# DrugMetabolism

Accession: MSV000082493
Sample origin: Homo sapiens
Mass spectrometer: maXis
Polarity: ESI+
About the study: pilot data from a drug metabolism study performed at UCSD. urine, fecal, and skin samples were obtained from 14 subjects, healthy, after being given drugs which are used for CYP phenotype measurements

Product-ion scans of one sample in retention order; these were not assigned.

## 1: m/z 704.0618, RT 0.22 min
306.972:2
326.191:2
373.890:2
548.343:2
599.079:2
617.901:2
642.450:2
644.012:100
645.012:16
646.016:4

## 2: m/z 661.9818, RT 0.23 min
222.917:10
395.819:10
477.991:11
478.922:10
577.849:10
621.991:12
622.035:11
635.877:9
659.988:100
661.973:14

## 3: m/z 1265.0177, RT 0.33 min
169.055:8
200.896:7
644.011:100
645.007:36
1008.307:9
1020.195:8
1057.740:8
1116.466:10
1120.518:10
1154.000:11

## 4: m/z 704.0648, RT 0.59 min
398.998:3
468.806:3
553.647:4
566.844:2
597.749:3
602.015:3
605.834:2
644.011:100
645.015:28
665.972:2

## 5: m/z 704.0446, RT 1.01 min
536.820:3
596.717:4
600.804:4
602.023:4
630.901:4
644.007:100
644.077:3
644.485:3
645.011:26
645.989:6

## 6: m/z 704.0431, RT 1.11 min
83.023:3
380.302:2
439.995:3
454.995:2
464.976:2
498.903:2
602.025:2
644.008:100
645.011:14
646.032:3

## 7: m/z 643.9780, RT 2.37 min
90.981:53
228.949:100
334.904:71
395.991:63
400.823:73
511.996:61
555.874:65
578.933:76
629.669:78
640.999:98

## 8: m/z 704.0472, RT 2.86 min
133.992:5
233.138:4
364.930:4
464.874:5
478.937:5
510.837:4
620.804:4
644.009:100
645.013:14
646.017:10

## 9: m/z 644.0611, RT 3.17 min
232.968:62
278.900:38
388.822:63
402.826:46
414.926:48
429.186:56
504.820:100
506.836:50
523.848:44
641.317:62

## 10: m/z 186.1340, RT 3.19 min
75.027:13
98.988:9
128.949:7
145.105:25
145.929:10
163.116:100
164.113:10
181.125:43
182.131:9
186.132:25

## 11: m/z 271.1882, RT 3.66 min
83.023:5
153.908:5
204.002:5
214.921:4
255.156:4
256.263:9
271.190:100

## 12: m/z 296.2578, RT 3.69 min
234.903:12
249.185:16
296.257:100

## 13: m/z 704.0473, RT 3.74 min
186.123:9
213.060:7
342.133:8
362.927:11
457.027:7
552.893:10
614.383:12
626.963:7
644.005:100
645.019:13

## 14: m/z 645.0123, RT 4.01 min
310.935:40
409.865:31
474.722:32
501.033:42
512.730:31
550.761:45
566.686:32
640.090:45
642.944:40
645.020:100

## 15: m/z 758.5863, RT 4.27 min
184.075:100
226.962:5
229.046:7
384.958:6
397.131:7
439.018:8
577.257:7
656.863:10
656.975:6
689.725:8

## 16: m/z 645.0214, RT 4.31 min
144.990:63
313.955:55
399.127:57
413.279:100
418.673:61
443.922:67
507.027:53
554.021:51
598.327:69
645.021:53

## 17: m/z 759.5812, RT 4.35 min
140.981:6
184.074:100
185.080:4
213.155:5
366.122:4
394.994:4
434.861:5
496.752:4
541.135:6
671.025:5

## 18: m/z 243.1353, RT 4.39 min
188.015:5
192.915:7
210.133:10
243.136:100

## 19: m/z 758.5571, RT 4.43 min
140.070:5
184.075:100
201.122:6
274.096:5
358.872:5
414.702:5
549.038:5
631.488:4
658.909:4
680.380:4

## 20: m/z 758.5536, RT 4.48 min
136.055:6
139.046:5
184.073:100
185.079:12
424.426:4
523.055:5
598.220:4
691.125:6
711.613:5
750.353:4

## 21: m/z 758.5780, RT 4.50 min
184.075:100
185.076:13
186.081:8
218.913:7
283.832:4
413.065:4
464.764:4
620.705:4
620.840:5
693.684:4

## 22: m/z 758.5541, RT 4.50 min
184.076:100
212.976:3
215.031:3
230.907:3
345.094:3
454.815:2
588.562:3
647.778:2
673.961:3
712.328:2

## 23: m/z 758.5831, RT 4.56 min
118.001:4
166.071:4
184.074:100
486.744:4
528.012:4
646.993:3
677.725:3
698.878:3
712.645:3
758.572:48

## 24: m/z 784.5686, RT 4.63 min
140.071:5
146.985:7
184.074:100
186.068:5
265.250:5
450.855:5
611.949:6
721.672:6
780.538:12
781.565:12

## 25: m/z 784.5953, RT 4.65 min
146.981:8
184.075:100
186.075:7
241.107:8
541.677:7
714.109:6
775.377:7
780.552:10
781.546:16
782.558:7

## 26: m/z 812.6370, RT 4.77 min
184.074:100
185.076:20
343.263:9
627.532:23
702.763:9
733.638:9
794.087:9
794.792:10
809.597:13
810.621:18

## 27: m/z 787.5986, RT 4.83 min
125.002:6
184.076:100
185.082:11
455.676:3
693.022:3
750.146:3
763.083:3
784.582:22
785.593:14
787.609:17

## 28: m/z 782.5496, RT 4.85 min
157.005:3
184.074:100
185.075:5
374.723:4
587.663:3
597.482:6
721.484:10
722.476:5
780.553:15
782.552:5

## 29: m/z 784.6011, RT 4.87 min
146.984:4
181.937:2
184.037:2
184.074:100
185.077:5
597.491:3
760.323:3
780.556:9
781.564:10
782.572:6

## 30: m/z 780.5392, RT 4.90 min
146.981:15
184.074:100
185.081:25
256.826:8
415.873:9
420.323:9
447.282:12
598.503:18
770.008:10
780.544:44

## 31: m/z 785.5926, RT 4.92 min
184.074:100
185.078:3
317.175:2
321.777:2
419.776:2
746.969:3
758.611:3
781.568:7
782.562:11
783.588:2

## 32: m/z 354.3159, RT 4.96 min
77.005:9
102.037:10
117.076:15
147.086:12
196.139:10
312.061:11
313.291:34
331.302:100
332.304:21
354.318:59

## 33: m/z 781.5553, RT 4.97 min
104.114:4
113.018:4
146.984:7
184.075:100
293.047:4
597.485:8
657.702:5
720.064:5
721.473:9
723.467:4

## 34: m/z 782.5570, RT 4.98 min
146.981:5
184.074:100
185.075:6
200.867:3
521.464:3
521.824:3
575.502:3
722.497:5
759.721:3
780.550:18

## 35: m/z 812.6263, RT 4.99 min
125.009:7
184.074:100
185.083:10
589.822:6
667.687:6
749.490:4
759.494:4
808.578:17
809.576:6
812.618:29

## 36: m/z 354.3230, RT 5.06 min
77.005:17
113.079:21
117.074:16
131.092:19
233.193:14
313.296:37
314.298:16
331.304:100
332.304:14
354.319:42

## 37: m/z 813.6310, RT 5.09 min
166.064:4
184.075:100
185.063:4
549.494:3
623.975:3
627.532:6
747.937:3
782.583:4
810.586:11
811.622:4

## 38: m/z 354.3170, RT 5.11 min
77.010:13
95.018:14
117.075:25
147.085:17
313.295:38
331.306:100
331.919:14
332.305:36
349.319:11
354.318:41

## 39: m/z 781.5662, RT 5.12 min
104.111:2
146.981:4
184.074:100
185.078:5
210.887:2
575.500:2
597.481:4
721.467:6
722.494:3
781.562:11

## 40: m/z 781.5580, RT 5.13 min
125.003:2
146.983:3
184.074:100
185.078:4
575.507:5
597.483:9
598.488:3
721.478:4
724.488:3
781.557:8

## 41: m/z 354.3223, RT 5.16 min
75.027:12
95.089:13
295.279:17
303.302:21
313.294:30
314.297:17
331.306:100
332.293:30
338.345:28
354.323:24

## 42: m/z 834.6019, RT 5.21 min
161.021:11
184.074:100
208.003:11
552.344:9
575.509:29
577.404:10
651.537:22
721.465:12
775.517:10
834.608:87

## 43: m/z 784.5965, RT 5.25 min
124.999:2
137.061:1
184.074:100
185.075:7
186.077:2
597.481:2
780.546:5
781.563:5
782.557:8
784.586:27

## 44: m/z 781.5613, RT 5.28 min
87.093:2
146.986:2
184.073:100
185.078:4
576.503:3
597.483:4
598.491:2
721.479:5
723.478:2
781.556:8

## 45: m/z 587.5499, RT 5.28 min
184.889:12
236.000:6
240.853:10
272.970:8
344.769:6
382.771:7
469.090:6
475.974:6
578.212:9
587.549:100

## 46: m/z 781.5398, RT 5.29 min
146.983:2
147.988:1
184.074:100
185.076:6
315.777:2
575.498:3
597.492:3
599.490:1
721.481:4
723.484:2

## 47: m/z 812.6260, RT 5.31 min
184.074:100
185.081:4
265.773:3
625.513:2
628.527:4
750.510:5
808.587:13
809.589:14
810.590:7
810.848:3

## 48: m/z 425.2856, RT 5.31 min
137.057:11
154.980:8
163.022:7
184.884:7
186.982:10
242.849:5
300.217:5
311.291:6
314.169:6
425.288:100

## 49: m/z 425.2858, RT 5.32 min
80.957:4
107.969:4
166.059:6
180.076:5
197.124:6
311.147:4
341.173:6
395.776:7
408.388:4
425.288:100

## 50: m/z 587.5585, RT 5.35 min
299.136:6
308.224:9
418.874:5
419.261:6
492.394:5
508.369:5
529.112:6
558.260:8
572.422:7
587.553:100

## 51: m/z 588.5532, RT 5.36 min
90.979:9
159.971:9
253.031:10
324.813:10
329.219:9
337.161:9
487.053:7
585.430:9
586.511:8
588.552:100

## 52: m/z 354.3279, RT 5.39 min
77.009:17
89.046:10
95.019:15
99.064:12
147.083:12
313.292:14
314.292:18
331.305:100
350.328:12
354.323:45

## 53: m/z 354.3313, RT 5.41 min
99.065:17
113.078:33
131.088:16
147.085:22
161.094:12
285.270:12
311.273:13
313.290:41
331.305:100
332.300:11

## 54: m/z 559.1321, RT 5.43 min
104.107:2
223.069:3
269.974:3
302.071:2
356.072:4
371.120:3
373.038:2
540.584:3
551.299:3
559.134:100

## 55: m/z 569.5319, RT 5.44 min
153.979:12
253.913:11
281.304:10
283.281:13
384.738:9
551.516:10
566.150:11
566.573:42
567.577:9
569.535:100

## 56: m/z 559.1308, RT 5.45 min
116.962:6
301.208:12
357.079:10
364.787:5
365.244:6
372.102:6
373.110:9
374.099:8
421.903:6
559.131:100

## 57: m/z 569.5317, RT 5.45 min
127.095:10
156.123:9
282.297:17
299.306:28
310.316:22
381.197:10
505.089:11
552.527:19
566.575:23
569.532:100

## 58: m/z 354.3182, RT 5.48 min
77.009:38
85.105:12
147.086:21
295.286:13
313.291:60
314.287:13
331.304:100
332.303:47
333.306:13
354.320:51

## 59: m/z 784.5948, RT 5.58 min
125.002:1
184.074:100
185.078:7
186.079:1
575.502:1
640.575:1
780.558:2
781.547:3
782.568:6
784.583:25

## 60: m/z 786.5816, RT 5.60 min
184.074:100
185.078:6
186.080:1
551.038:1
782.578:2
784.587:26

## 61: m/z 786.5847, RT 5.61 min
125.002:2
166.060:1
184.074:100
185.077:7
783.560:1
784.583:29

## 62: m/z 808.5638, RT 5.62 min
184.074:100
185.078:9
365.164:2
430.898:3
491.657:3
573.032:3
627.530:7
748.496:5
804.572:3
806.573:22

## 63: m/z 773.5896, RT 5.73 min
184.075:100
185.084:10
353.159:11
446.264:8
537.156:9
769.580:19
770.341:8
770.602:17
771.605:10
773.588:13

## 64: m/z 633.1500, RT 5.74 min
223.064:7
225.042:4
356.073:6
357.075:5
371.092:5
372.098:6
373.099:15
374.103:6
375.083:4
633.150:100

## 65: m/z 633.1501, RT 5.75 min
223.068:6
224.066:4
356.071:2
357.066:6
371.099:4
372.098:2
373.097:6
374.099:5
447.115:2
633.150:100

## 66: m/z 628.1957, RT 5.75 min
223.066:31
267.000:12
285.007:15
299.057:16
355.069:79
356.066:27
371.102:100
372.108:28
373.096:15
445.113:19

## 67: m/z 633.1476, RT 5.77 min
309.809:5
355.076:4
356.704:5
357.073:5
371.118:8
373.101:4
375.085:5
440.715:9
631.411:4
633.149:100

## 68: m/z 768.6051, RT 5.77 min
184.073:100
197.016:5
216.926:5
334.852:7
337.969:5
437.206:7
505.155:6
664.866:6
765.490:6
766.560:7

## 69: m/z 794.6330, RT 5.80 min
184.074:100
185.080:8
407.320:4
462.335:4
518.086:4
591.521:4
626.546:6
784.001:4
792.557:5
792.598:11

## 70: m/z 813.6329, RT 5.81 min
184.074:100
185.076:8
627.529:4
629.546:4
681.447:3
758.519:3
810.591:12
810.644:3
811.603:4
812.022:3

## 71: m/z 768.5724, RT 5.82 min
184.033:6
184.074:100
185.076:5
221.011:5
367.140:5
412.786:5
740.934:6
765.487:5
765.572:7
766.593:9

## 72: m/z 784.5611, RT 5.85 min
125.005:2
146.983:2
184.044:2
184.074:100
185.072:4
186.082:2
722.474:4
780.561:7
781.555:9
782.565:8

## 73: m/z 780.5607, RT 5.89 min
138.142:2
146.983:3
184.074:100
185.077:6
597.480:5
598.483:5
721.477:4
722.497:3
777.561:3
780.550:17

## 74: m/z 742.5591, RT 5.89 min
172.998:9
184.075:100
249.020:10
285.087:9
455.794:10
483.330:11
508.799:9
605.542:11
638.249:11
739.503:8

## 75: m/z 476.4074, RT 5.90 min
230.001:10
246.232:5
281.955:8
281.991:6
314.933:7
399.785:6
417.220:6
458.079:7
474.378:9
476.412:100

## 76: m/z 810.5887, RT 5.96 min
146.983:4
184.074:100
185.079:6
627.514:4
628.546:4
748.487:3
806.572:3
807.584:7
808.581:15
810.593:10

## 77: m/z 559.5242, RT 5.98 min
190.913:9
200.856:8
216.102:11
216.985:9
242.122:9
244.839:8
342.791:8
401.955:8
556.390:8
559.516:100

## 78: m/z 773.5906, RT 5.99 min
184.074:100
299.055:3
342.769:4
401.729:5
476.242:4
565.651:4
647.557:4
770.593:11
770.673:5
773.580:4

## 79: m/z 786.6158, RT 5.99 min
121.031:1
184.075:100
185.076:8
619.534:2
620.537:1
626.294:1
703.035:1
782.575:1
783.567:4
784.587:28

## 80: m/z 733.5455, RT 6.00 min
115.075:16
184.074:100
185.079:26
392.292:14
395.820:13
506.363:14
577.488:14
731.571:25
731.619:15
733.550:39

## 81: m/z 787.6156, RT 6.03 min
104.109:2
184.073:100
185.080:6
560.182:2
619.528:5
620.534:2
621.556:2
784.586:19
785.418:2
785.592:14

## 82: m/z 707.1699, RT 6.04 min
95.879:7
123.112:7
276.887:7
284.812:8
341.788:9
361.015:8
574.627:10
592.192:9
704.420:10
707.167:100

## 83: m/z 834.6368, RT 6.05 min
125.000:5
184.074:100
185.074:4
223.887:3
280.905:3
524.362:3
575.509:4
576.511:5
775.524:4
830.552:3

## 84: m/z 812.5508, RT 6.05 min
80.951:4
184.073:100
185.075:8
465.232:3
586.626:3
627.532:9
647.060:3
808.577:4
809.581:10
810.601:21

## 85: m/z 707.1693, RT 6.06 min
223.064:2
225.060:4
297.071:3
308.860:2
342.025:2
355.073:2
372.101:3
421.178:3
445.118:3
707.167:100

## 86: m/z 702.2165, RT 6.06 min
223.063:71
299.062:83
341.016:36
355.070:100
357.070:30
359.031:26
371.102:82
372.102:42
429.092:73
430.090:37

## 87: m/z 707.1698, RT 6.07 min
223.069:2
225.059:2
287.005:3
299.089:2
355.070:2
357.063:3
372.096:2
373.103:5
447.129:4
707.169:100

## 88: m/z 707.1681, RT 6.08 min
223.065:6
266.996:5
269.134:3
299.066:4
373.089:5
430.091:4
431.083:3
447.122:5
541.396:3
707.168:100

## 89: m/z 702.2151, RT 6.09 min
223.056:39
224.070:46
281.049:44
355.072:38
356.066:66
359.041:56
371.106:100
429.081:48
446.113:60
584.994:39

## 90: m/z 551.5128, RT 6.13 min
256.979:24
282.296:23
313.290:26
339.254:26
489.934:36
490.915:24
530.749:29
548.289:22
548.409:22
551.521:100

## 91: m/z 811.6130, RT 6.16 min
146.983:4
184.074:100
185.078:6
559.527:4
603.544:4
619.526:5
625.504:4
807.581:5
808.588:12
809.580:6

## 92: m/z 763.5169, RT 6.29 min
101.072:37
184.073:100
338.876:7
401.222:10
497.334:7
619.516:9
647.562:9
759.574:17
760.464:7
760.609:11

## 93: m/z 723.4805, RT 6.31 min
495.274:10
551.331:6
552.335:7
607.382:3
663.468:5
664.463:8
665.466:4
685.435:100
686.440:28
687.456:3

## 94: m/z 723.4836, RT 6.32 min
495.266:11
496.270:5
551.333:7
607.390:7
608.395:7
663.454:16
664.465:5
685.434:100
686.441:35
687.449:6

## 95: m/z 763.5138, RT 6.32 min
101.072:100
102.075:10
160.982:10
184.074:96
197.043:9
335.274:11
594.939:9
759.560:13
760.582:17
761.605:13

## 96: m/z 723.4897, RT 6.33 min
384.141:2
439.200:3
551.325:4
607.394:3
608.401:3
663.450:13
664.457:8
685.436:100
686.436:34
687.438:4

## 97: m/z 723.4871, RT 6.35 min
439.199:4
495.276:6
496.267:3
551.328:5
607.388:7
663.459:15
664.452:10
685.436:100
686.440:29
687.443:5

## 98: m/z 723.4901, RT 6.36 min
439.199:2
495.264:2
551.327:6
607.406:8
608.390:3
663.454:17
664.459:8
685.438:100
686.441:33
687.453:2

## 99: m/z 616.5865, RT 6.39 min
85.964:11
204.955:9
269.936:8
353.958:11
446.205:9
496.016:12
540.006:22
553.254:9
573.092:9
616.585:100

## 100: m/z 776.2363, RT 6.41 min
184.075:100
223.062:18
281.052:25
297.082:22
299.062:58
355.070:49
356.066:40
371.100:84
372.102:24
774.596:18

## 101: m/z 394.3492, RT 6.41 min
80.943:9
158.970:10
196.851:10
312.161:13
333.109:9
336.224:9
360.887:8
369.990:10
392.335:10
394.347:100

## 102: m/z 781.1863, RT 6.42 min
184.074:24
281.050:4
297.079:4
355.072:4
371.103:5
372.113:4
373.106:6
446.124:5
506.111:4
781.187:100

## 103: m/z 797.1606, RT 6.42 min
184.074:100
262.978:9
354.076:10
384.396:10
396.783:9
486.964:9
714.946:9
794.606:25
795.521:15
795.609:33

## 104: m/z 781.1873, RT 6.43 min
184.074:20
299.060:5
355.068:9
356.071:7
371.105:7
372.103:6
373.098:12
445.117:5
446.120:5
781.186:100

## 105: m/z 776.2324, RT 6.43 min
184.075:74
224.066:50
297.082:34
299.064:83
355.069:100
371.102:87
372.103:94
373.110:45
429.095:53
445.127:49

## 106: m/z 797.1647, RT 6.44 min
184.074:100
211.150:14
360.888:13
551.372:14
618.825:16
685.434:21
757.356:15
794.588:38
794.638:21
795.597:46

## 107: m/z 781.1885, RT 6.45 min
184.074:43
223.067:5
356.073:10
357.065:6
358.073:5
359.035:7
371.101:6
372.103:10
373.115:5
781.188:100

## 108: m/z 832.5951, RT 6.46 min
80.950:12
81.032:12
184.073:100
185.074:20
649.510:13
696.974:13
775.515:13
802.412:12
829.619:17
832.587:55

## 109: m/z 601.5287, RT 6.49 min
82.947:12
155.022:11
190.906:20
210.887:10
295.831:14
382.315:13
428.796:15
576.867:12
599.533:14
601.525:100

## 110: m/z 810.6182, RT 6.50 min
114.065:4
125.001:4
184.074:100
185.076:12
582.796:3
627.548:4
739.019:7
747.496:4
806.572:6
807.575:4

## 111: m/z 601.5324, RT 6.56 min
111.085:16
178.998:11
208.914:11
373.772:13
376.725:13
398.844:16
430.913:12
453.164:13
496.017:15
601.527:100

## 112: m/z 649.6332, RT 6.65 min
124.089:15
216.924:12
252.261:11
264.268:100
282.280:21
521.175:10
612.610:14
630.622:51
631.631:16
647.480:13

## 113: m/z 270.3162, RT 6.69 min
80.949:10
170.998:10
186.223:17
190.005:5
191.990:10
254.251:15
270.318:100

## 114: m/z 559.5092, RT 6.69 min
89.058:61
126.027:74
158.963:70
190.985:63
204.075:84
220.198:67
249.963:63
310.309:63
365.887:75
557.450:100

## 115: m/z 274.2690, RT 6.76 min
80.949:65
216.916:100
224.005:69

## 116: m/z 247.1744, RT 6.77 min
80.949:5
100.955:4
124.089:100
125.094:7
165.112:12
181.959:6
189.116:9
206.141:8
240.895:5
243.754:7

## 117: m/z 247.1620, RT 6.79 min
80.950:15
124.089:100
125.089:8
126.095:4
147.962:4
148.089:9
163.968:4
188.914:4
189.116:6
206.144:8

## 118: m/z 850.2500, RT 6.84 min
223.065:34
266.996:37
299.058:36
355.073:78
356.071:55
359.038:26
371.098:100
372.105:26
431.091:28
445.123:46
